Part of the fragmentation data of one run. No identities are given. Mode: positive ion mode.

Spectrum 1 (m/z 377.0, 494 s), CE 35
308.0 ... 29 / 309.0 ... 100

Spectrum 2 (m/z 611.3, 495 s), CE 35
195.1 ... 17 / 196.2 ... 6 / 366.2 ... 12 / 369.3 ... 11 / 397.4 ... 56 / 398.3 ... 94 / 399.2 ... 22 / 436.2 ... 8 / 437.2 ... 13 / 448.4 ... 48 / 449.3 ... 100 / 450.2 ... 25 / 578.3 ... 32 / 579.3 ... 12

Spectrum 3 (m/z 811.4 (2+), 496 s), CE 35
666.2 ... 8 / 679.8 ... 11 / 680.5 ... 51 / 722.8 ... 11 / 728.2 ... 9 / 736.7 ... 100 / 737.4 ... 29 / 788.4 ... 24 / 793.6 ... 11 / 1066.6 ... 7 / 1164.7 ... 10 / 1165.6 ... 19 / 1166.5 ... 5 / 1222.5 ... 8

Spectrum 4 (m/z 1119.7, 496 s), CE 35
1091.6 ... 100

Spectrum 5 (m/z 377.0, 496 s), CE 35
308.0 ... 30 / 309.0 ... 100

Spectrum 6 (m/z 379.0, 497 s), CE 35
310.0 ... 30 / 311.0 ... 100

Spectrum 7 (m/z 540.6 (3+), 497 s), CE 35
283.4 ... 9 / 285.5 ... 11 / 310.3 ... 16 / 361.0 ... 13 / 405.9 ... 7 / 438.5 ... 10 / 442.0 ... 25 / 480.8 ... 16 / 522.8 ... 78 / 582.9 ... 31 / 736.6 ... 100 / 872.6 ... 24

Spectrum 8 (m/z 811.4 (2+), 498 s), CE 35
666.3 ... 12 / 679.8 ... 16 / 680.5 ... 50 / 722.7 ... 11 / 728.1 ... 7 / 736.7 ... 100 / 737.5 ... 32 / 788.4 ... 16 / 789.0 ... 10 / 1066.6 ... 8 / 1164.7 ... 13 / 1165.6 ... 17 / 1221.7 ... 6 / 1222.6 ... 7

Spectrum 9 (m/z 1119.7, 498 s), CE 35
1075.8 ... 64 / 1089.8 ... 100 / 1101.6 ... 75

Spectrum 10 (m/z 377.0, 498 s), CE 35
308.1 ... 38 / 309.0 ... 100

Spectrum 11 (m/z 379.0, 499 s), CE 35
310.0 ... 31 / 311.0 ... 100

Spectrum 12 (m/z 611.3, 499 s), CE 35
195.2 ... 13 / 236.2 ... 8 / 366.2 ... 11 / 369.2 ... 10 / 397.3 ... 40 / 398.3 ... 94 / 399.3 ... 24 / 436.2 ... 6 / 437.2 ... 13 / 448.3 ... 40 / 449.3 ... 100 / 450.3 ... 23 / 578.3 ... 27 / 579.4 ... 12

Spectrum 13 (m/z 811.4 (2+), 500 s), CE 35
666.2 ... 10 / 680.2 ... 53 / 680.9 ... 12 / 722.9 ... 18 / 736.7 ... 100 / 737.5 ... 33 / 788.3 ... 17 / 793.6 ... 9 / 801.8 ... 5 / 1066.5 ... 7 / 1164.5 ... 13 / 1165.5 ... 15 / 1166.5 ... 5 / 1222.6 ... 7

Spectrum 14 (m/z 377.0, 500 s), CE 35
308.1 ... 33 / 309.0 ... 100

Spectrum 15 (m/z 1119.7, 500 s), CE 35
874.7 ... 100

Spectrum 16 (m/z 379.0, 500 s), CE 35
309.9 ... 31 / 310.9 ... 100

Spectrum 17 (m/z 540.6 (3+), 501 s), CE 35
177.4 ... 8 / 183.1 ... 10 / 316.0 ... 15 / 360.1 ... 11 / 363.3 ... 16 / 379.1 ... 12 / 380.5 ... 6 / 387.3 ... 20 / 472.0 ... 29 / 522.8 ... 9 / 525.2 ... 22 / 736.4 ... 100 / 808.4 ... 6 / 1222.5 ... 9

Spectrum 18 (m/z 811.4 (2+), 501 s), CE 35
666.1 ... 12 / 679.8 ... 22 / 680.5 ... 31 / 722.7 ... 11 / 736.6 ... 100 / 737.5 ... 19 / 788.1 ... 17 / 792.9 ... 4 / 793.7 ... 7 / 801.7 ... 6 / 1065.5 ... 7 / 1164.5 ... 17 / 1165.6 ... 9 / 1221.6 ... 5

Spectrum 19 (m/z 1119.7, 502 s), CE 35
985.6 ... 100

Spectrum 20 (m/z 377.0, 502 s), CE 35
308.0 ... 31 / 309.0 ... 100

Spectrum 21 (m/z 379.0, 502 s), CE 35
310.0 ... 30 / 311.0 ... 100

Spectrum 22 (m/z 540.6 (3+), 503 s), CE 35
315.1 ... 5 / 364.0 ... 16 / 380.3 ... 4 / 434.4 ... 36 / 455.8 ... 19 / 475.1 ... 60 / 482.0 ... 30 / 491.2 ... 26 / 508.8 ... 19 / 523.0 ... 29 / 736.3 ... 100 / 936.7 ... 12

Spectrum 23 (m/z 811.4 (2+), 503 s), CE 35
666.2 ... 12 / 680.1 ... 50 / 680.9 ... 11 / 722.7 ... 14 / 727.7 ... 5 / 736.7 ... 100 / 737.5 ... 21 / 788.4 ... 23 / 794.0 ... 7 / 1065.5 ... 6 / 1066.4 ... 6 / 1164.5 ... 12 / 1165.5 ... 12 / 1221.5 ... 6

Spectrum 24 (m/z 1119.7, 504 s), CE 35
1092.7 ... 75 / 1101.4 ... 100

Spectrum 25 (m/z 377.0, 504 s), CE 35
308.0 ... 32 / 309.0 ... 100

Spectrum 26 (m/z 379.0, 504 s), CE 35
310.0 ... 30 / 311.0 ... 100

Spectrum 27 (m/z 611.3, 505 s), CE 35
195.1 ... 14 / 196.1 ... 7 / 366.2 ... 13 / 368.4 ... 8 / 369.3 ... 11 / 397.3 ... 47 / 398.2 ... 100 / 399.3 ... 27 / 437.3 ... 16 / 448.4 ... 51 / 449.3 ... 99 / 450.2 ... 31 / 578.3 ... 28 / 579.3 ... 15

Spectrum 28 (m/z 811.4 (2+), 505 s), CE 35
666.1 ... 11 / 680.1 ... 48 / 681.0 ... 9 / 722.3 ... 6 / 723.1 ... 11 / 736.6 ... 100 / 737.5 ... 18 / 788.1 ... 16 / 793.9 ... 5 / 1065.6 ... 6 / 1066.6 ... 5 / 1164.5 ... 13 / 1165.5 ... 10 / 1221.6 ... 5

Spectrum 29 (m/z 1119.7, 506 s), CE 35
1038.4 ... 100

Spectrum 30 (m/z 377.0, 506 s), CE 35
308.1 ... 39 / 309.1 ... 100

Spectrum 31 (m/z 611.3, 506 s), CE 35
195.0 ... 14 / 196.1 ... 6 / 366.2 ... 12 / 369.2 ... 11 / 397.3 ... 43 / 398.3 ... 100 / 399.3 ... 19 / 436.2 ... 7 / 437.1 ... 14 / 448.3 ... 45 / 449.2 ... 95 / 450.2 ... 26 / 578.2 ... 33 / 579.4 ... 13

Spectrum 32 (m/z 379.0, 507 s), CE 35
310.0 ... 28 / 311.0 ... 100

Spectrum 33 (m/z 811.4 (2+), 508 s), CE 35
665.8 ... 6 / 666.5 ... 10 / 680.1 ... 48 / 680.9 ... 13 / 723.0 ... 11 / 736.6 ... 100 / 737.4 ... 19 / 788.2 ... 14 / 793.2 ... 6 / 1065.5 ... 7 / 1164.5 ... 13 / 1165.5 ... 14 / 1221.5 ... 5 / 1222.6 ... 5

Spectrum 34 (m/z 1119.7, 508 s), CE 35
878.6 ... 38 / 1052.5 ... 100 / 1075.9 ... 38

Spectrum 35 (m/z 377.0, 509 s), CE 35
308.0 ... 40 / 309.0 ... 100

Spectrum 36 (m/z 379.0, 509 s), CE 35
310.0 ... 30 / 311.0 ... 100

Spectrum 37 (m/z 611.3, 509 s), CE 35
195.1 ... 13 / 236.2 ... 7 / 366.3 ... 12 / 369.3 ... 9 / 397.3 ... 44 / 398.3 ... 96 / 399.3 ... 16 / 436.2 ... 7 / 437.2 ... 12 / 448.2 ... 42 / 449.2 ... 100 / 450.2 ... 18 / 578.3 ... 34 / 579.3 ... 8

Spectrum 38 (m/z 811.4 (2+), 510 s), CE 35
666.2 ... 18 / 680.2 ... 81 / 681.1 ... 15 / 722.8 ... 18 / 728.0 ... 11 / 736.4 ... 83 / 737.1 ... 100 / 788.2 ... 27 / 793.2 ... 9 / 1065.5 ... 10 / 1066.5 ... 8 / 1164.5 ... 19 / 1165.5 ... 21 / 1222.6 ... 8

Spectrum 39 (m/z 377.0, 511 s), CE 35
308.0 ... 31 / 309.0 ... 100

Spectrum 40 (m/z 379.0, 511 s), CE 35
310.0 ... 33 / 311.0 ... 100

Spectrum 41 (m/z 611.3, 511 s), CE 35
195.1 ... 16 / 366.2 ... 13 / 368.2 ... 8 / 369.2 ... 10 / 397.4 ... 56 / 398.3 ... 100 / 399.4 ... 16 / 436.3 ... 8 / 437.2 ... 12 / 448.2 ... 41 / 449.2 ... 96 / 450.3 ... 18 / 578.3 ... 35 / 579.3 ... 8

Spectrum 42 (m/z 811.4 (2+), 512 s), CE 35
666.1 ... 14 / 679.8 ... 23 / 680.6 ... 36 / 722.4 ... 8 / 723.1 ... 9 / 736.6 ... 100 / 737.5 ... 21 / 788.1 ... 21 / 788.9 ... 6 / 793.6 ... 7 / 1065.5 ... 6 / 1164.6 ... 14 / 1165.6 ... 13 / 1221.6 ... 6

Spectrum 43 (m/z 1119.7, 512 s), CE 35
700.3 ... 14 / 763.8 ... 100

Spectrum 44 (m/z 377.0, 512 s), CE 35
308.0 ... 31 / 309.0 ... 100

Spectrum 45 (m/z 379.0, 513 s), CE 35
309.9 ... 31 / 310.9 ... 100

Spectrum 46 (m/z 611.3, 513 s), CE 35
195.1 ... 13 / 236.1 ... 7 / 366.3 ... 12 / 369.2 ... 10 / 397.3 ... 44 / 398.3 ... 100 / 399.3 ... 15 / 436.3 ... 8 / 437.2 ... 12 / 448.2 ... 40 / 449.2 ... 99 / 450.3 ... 16 / 578.2 ... 34 / 579.2 ... 7

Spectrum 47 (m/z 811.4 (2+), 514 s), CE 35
666.2 ... 12 / 680.2 ... 55 / 681.1 ... 13 / 722.7 ... 12 / 736.7 ... 100 / 737.5 ... 27 / 788.4 ... 17 / 789.0 ... 7 / 793.5 ... 14 / 1065.7 ... 7 / 1066.5 ... 6 / 1164.7 ... 13 / 1165.6 ... 13 / 1222.5 ... 7

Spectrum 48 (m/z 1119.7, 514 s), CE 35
988.0 ... 62 / 992.8 ... 100

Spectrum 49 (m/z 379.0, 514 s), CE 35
310.0 ... 28 / 311.0 ... 100

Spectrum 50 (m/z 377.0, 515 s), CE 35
308.0 ... 29 / 309.1 ... 100

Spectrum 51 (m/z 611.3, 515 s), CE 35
195.1 ... 16 / 365.2 ... 8 / 366.2 ... 13 / 368.2 ... 8 / 369.3 ... 10 / 397.2 ... 46 / 398.2 ... 95 / 399.2 ... 27 / 437.2 ... 12 / 448.2 ... 42 / 449.2 ... 100 / 450.3 ... 33 / 578.2 ... 32 / 579.3 ... 13

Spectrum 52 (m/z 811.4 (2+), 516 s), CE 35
666.1 ... 12 / 680.1 ... 48 / 681.0 ... 11 / 722.3 ... 7 / 723.0 ... 7 / 736.6 ... 100 / 737.4 ... 21 / 788.1 ... 15 / 793.3 ... 9 / 1065.5 ... 6 / 1164.6 ... 15 / 1165.5 ... 10 / 1221.7 ... 7 / 1222.6 ... 6

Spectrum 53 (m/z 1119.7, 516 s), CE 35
876.9 ... 100

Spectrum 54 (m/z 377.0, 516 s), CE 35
308.1 ... 46 / 309.0 ... 100

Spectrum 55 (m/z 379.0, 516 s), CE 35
310.0 ... 28 / 311.0 ... 100

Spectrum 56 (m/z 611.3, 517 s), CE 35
195.1 ... 14 / 365.3 ... 7 / 366.3 ... 11 / 368.2 ... 7 / 369.2 ... 11 / 397.3 ... 46 / 398.3 ... 100 / 399.3 ... 25 / 437.2 ... 12 / 448.2 ... 39 / 449.2 ... 96 / 450.3 ... 31 / 578.3 ... 24 / 579.3 ... 13

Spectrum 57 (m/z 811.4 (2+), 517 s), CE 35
666.2 ... 16 / 680.1 ... 56 / 681.0 ... 13 / 722.7 ... 16 / 727.9 ... 8 / 736.7 ... 100 / 737.4 ... 25 / 787.8 ... 9 / 788.6 ... 15 / 793.6 ... 9 / 1065.5 ... 7 / 1164.6 ... 15 / 1165.6 ... 13 / 1221.7 ... 5

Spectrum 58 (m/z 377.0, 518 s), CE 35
308.0 ... 32 / 309.0 ... 100

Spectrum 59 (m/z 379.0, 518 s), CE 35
310.0 ... 29 / 311.0 ... 100

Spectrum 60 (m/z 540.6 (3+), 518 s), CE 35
283.5 ... 7 / 327.4 ... 6 / 393.2 ... 15 / 406.9 ... 7 / 408.8 ... 8 / 414.5 ... 7 / 450.8 ... 11 / 468.7 ... 11 / 471.6 ... 7 / 504.4 ... 9 / 525.8 ... 24 / 736.2 ... 100 / 812.7 ... 9 / 1111.4 ... 7

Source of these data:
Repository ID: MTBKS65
